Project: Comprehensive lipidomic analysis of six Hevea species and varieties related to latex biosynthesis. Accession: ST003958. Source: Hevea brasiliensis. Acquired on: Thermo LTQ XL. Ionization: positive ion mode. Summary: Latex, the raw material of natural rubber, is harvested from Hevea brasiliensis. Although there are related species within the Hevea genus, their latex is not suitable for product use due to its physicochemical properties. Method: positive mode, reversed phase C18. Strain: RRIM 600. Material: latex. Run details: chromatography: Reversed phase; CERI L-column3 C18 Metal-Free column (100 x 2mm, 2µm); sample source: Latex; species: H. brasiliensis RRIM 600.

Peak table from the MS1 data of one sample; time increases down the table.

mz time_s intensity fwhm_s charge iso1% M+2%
809.2 1367 2.4e3 78 - - -
694.6 1371 6.0e3 24 1 44 -
445.1 1371 4.1e3 192 - - -
687.2 1371 3.0e3 61 - - -
631.6 1375 6.4e3 24 - - -
595.2 1375 6.0e3 180 - - -
369.4 1375 5.5e3 20 - - -
639.2 1375 2.6e3 74 - - -
415.1 1379 5.8e3 24 - - -
790.4 1379 5.1e3 20 - - -
519.2 1379 4.4e3 16 - - -
223.1 1383 5.9e3 57 - - -
221.1 1383 5.5e3 33 - - -
327.3 1387 4.3e3 41 - - -
922.7 1422 6.3e3 27 - - -
665.4 1422 4.5e3 36 - - -
223.1 1426 6.2e3 112 - - -
299.0 1434 5.4e3 20 - - -
519.2 1442 5.3e3 82 - - -
401.1 1442 4.2e3 64 - - -
790.4 1450 5.3e3 86 - - -
737.2 1450 3.8e3 29 - - -
596.2 1455 2.7e3 21 - - -
359.0 1459 6.4e3 57 - - -
762.3 1459 5.7e3 44 - - -
1170.4 1463 5.3e3 16 - - -
295.1 1463 4.6e3 53 - - -
1168.4 1467 5.8e3 16 - - -
676.6 1467 3.7e3 45 - - -
299.1 1471 6.4e3 49 - - -
327.2 1475 4.7e3 98 - - -
331.2 1483 5.8e3 142 - - -
428.4 1483 4.5e3 28 - - -
231.2 1483 3.1e3 49 - - -
767.3 1487 3.2e3 33 - - -
949.7 1491 6.0e3 16 - - -
687.2 1491 4.3e3 25 - - -
1057.8 1496 6.1e3 16 - - -
1005.3 1496 2.5e3 25 - - -
990.8 1500 5.8e3 16 - - -
401.1 1500 4.3e3 41 - - -
1260.6 1500 3.0e3 20 - - -
1106.9 1504 6.5e3 16 - - -
209.1 1508 6.2e3 86 - - -
1048.3 1508 2.5e3 25 - - -
678.6 1512 5.7e3 24 - - -
355.3 1512 3.7e3 69 - - -
281.1 1516 5.6e3 49 - - -
249.1 1520 4.3e3 86 - - -
223.1 1520 4.2e3 24 - - -
1090.9 1524 6.3e3 24 - - -
813.2 1524 6.2e3 183 - - -
700.6 1524 5.1e3 33 - - -
579.4 1528 6.0e3 53 - - -
445.1 1528 5.5e3 131 - - -
503.1 1532 6.6e3 102 - - -
1080.3 1532 4.9e3 142 - - -
1085.8 1540 6.5e3 28 - - -
728.7 1540 6.4e3 69 - - -
315.2 1540 3.3e3 37 - - -
687.2 1548 4.6e3 41 - - -
663.6 1552 5.9e3 24 - - -
1131.9 1552 5.2e3 24 - - -
737.2 1552 4.6e3 33 - - -
814.2 1556 3.5e3 33 - - -
498.2 1561 4.1e3 37 - - -
681.6 1565 6.2e3 24 - - -
503.1 1565 6.1e3 178 - - -
928.2 1565 4.3e3 114 - - -
209.1 1577 5.8e3 45 - - -
683.5 1581 6.6e3 16 - - -
221.1 1581 5.6e3 97 - - -
209.1 1589 5.4e3 28 - - -
746.3 1589 4.6e3 77 - - -
1146.6 1589 4.1e3 101 - - -
879.8 1593 4.5e3 20 - - -
997.8 1597 5.5e3 20 - - -
976.3 1597 3.6e3 40 - - -
687.2 1609 4.8e3 20 - - -
808.7 1613 6.2e3 32 - - -
885.3 1613 4.5e3 40 - - -
737.2 1617 5.4e3 32 - - -
596.2 1621 5.0e3 32 - - -
549.5 1625 4.7e3 60 - - -
867.3 1625 4.1e3 20 - - -
1337.0 1633 5.8e3 16 - - -
1025.3 1633 4.4e3 44 1 77 -
297.1 1633 4.1e3 48 - - -
597.3 1641 5.5e3 113 - - -
1048.3 1641 4.3e3 52 - - -
1031.5 1649 3.7e3 60 - - -
746.3 1653 5.2e3 68 - - -
647.4 1653 4.9e3 113 - - -
487.3 1657 5.8e3 169 - - -
231.2 1657 3.1e3 40 - - -
1012.5 1661 6.6e3 48 - - -
225.0 1661 4.7e3 80 - - -
281.1 1665 5.5e3 32 - - -
249.1 1669 6.7e3 250 - - -
687.2 1681 5.7e3 113 - - -
327.3 1681 5.4e3 222 - - -
963.7 1689 5.3e3 73 - - -
468.8 1693 6.4e3 40 - - -
892.8 1693 5.5e3 28 - - -
596.2 1698 4.7e3 36 - - -
867.3 1698 3.4e3 61 - - -
498.2 1702 5.3e3 77 - - -
813.2 1702 4.1e3 60 - - -
281.1 1706 6.0e3 40 - - -
519.2 1710 5.4e3 185 - - -
737.2 1710 3.4e3 57 - - -
1146.6 1718 4.9e3 129 - - -
926.3 1722 3.5e3 32 - - -
1360.4 1726 6.4e3 24 - - -
355.3 1726 4.6e3 45 - - -
1002.3 1734 4.0e3 69 - - -
1096.3 1738 6.2e3 166 - - -
730.7 1738 4.3e3 24 - - -
431.3 1742 5.4e3 32 - - -
976.3 1746 6.6e3 153 - - -
1543.9 1746 6.5e3 36 - - -
597.3 1750 5.8e3 81 - - -
532.4 1750 4.9e3 73 - - -
862.9 1754 5.5e3 28 - - -
221.1 1754 5.4e3 93 - - -
401.1 1754 4.3e3 24 - - -
415.1 1758 5.6e3 113 - - -
647.5 1766 5.8e3 28 - - -
993.0 1774 3.8e3 36 - - -
1581.0 1778 6.1e3 32 - - -
297.1 1778 5.0e3 133 - - -
596.2 1782 6.4e3 117 - - -
746.3 1782 5.8e3 101 - - -
1573.0 1782 5.0e3 24 - - -
1529.4 1786 6.3e3 36 - - -
203.1 1790 5.7e3 20 - - -
359.0 1790 5.4e3 24 - - -
401.1 1794 4.8e3 80 - - -
1012.5 1794 4.7e3 32 - - -
327.3 1802 5.0e3 49 - - -
1277.2 1807 4.3e3 32 - - -
487.3 1807 4.2e3 28 - - -
685.6 1811 6.5e3 37 - - -
993.4 1811 4.4e3 57 - - -
281.1 1815 4.8e3 68 - - -
976.3 1819 6.3e3 45 - - -
532.4 1819 5.4e3 96 - - -
1095.3 1819 5.4e3 45 - - -
498.2 1819 5.3e3 142 - - -
519.1 1819 4.1e3 57 - - -
503.1 1823 6.3e3 41 - - -
281.1 1827 4.2e3 45 - - -
713.2 1827 2.5e3 25 - - -
415.1 1831 5.9e3 89 - - -
639.2 1831 5.1e3 76 - - -
487.3 1831 4.1e3 25 - - -
809.2 1831 3.6e3 37 - - -
621.2 1831 3.2e3 37 - - -
359.0 1835 5.0e3 68 - - -
297.1 1835 3.2e3 16 - - -
790.4 1847 6.4e3 39 - - -
905.2 1847 5.6e3 27 - - -
813.2 1847 5.2e3 37 1 57 -
737.2 1847 3.9e3 40 - - -
829.2 1847 3.3e3 29 - - -
721.6 1855 3.3e3 40 - - -
1146.5 1858 2.7e3 17 - - -
371.1 1859 3.5e3 11 - - -
225.0 1859 3.4e3 16 - - -
341.1 1861 6.4e3 9 - - -
737.2 1861 4.1e3 10 - - -
1303.2 1861 2.6e3 4 - - -
415.1 1863 4.5e3 14 - - -
330.8 1864 5.5e3 11 - - -
466.9 1864 4.4e3 8 - - -
404.8 1864 4.0e3 7 - - -
481.9 1865 5.5e3 9 - - -
767.3 1868 5.4e3 46 - - -
345.1 1869 3.0e3 10 - - -
226.9 1869 5.4e3 6 - - -
791.4 1869 4.1e3 17 - - -
503.1 1869 2.9e3 7 - - -
281.1 1871 3.7e3 11 - - -
763.3 1872 2.7e3 11 - - -
906.3 1872 2.3e3 6 - - -
341.1 1873 6.1e3 6 - - -
768.3 1873 2.4e3 8 - - -
227.0 1873 6.4e3 13 - - -
242.9 1873 2.2e3 4 - - -
203.2 1873 2.0e3 6 - - -
783.4 1874 2.7e3 6 - - -
371.1 1874 2.0e3 6 - - -
790.4 1876 3.4e3 31 - - -
341.1 1876 5.5e3 3 - - -
404.8 1876 4.5e3 5 - - -
527.9 1876 2.5e3 5 - - -
341.1 1878 5.9e3 3 - - -
281.1 1879 4.3e3 21 - - -
745.3 1880 3.4e3 24 - - -
1146.6 1880 3.1e3 34 - - -
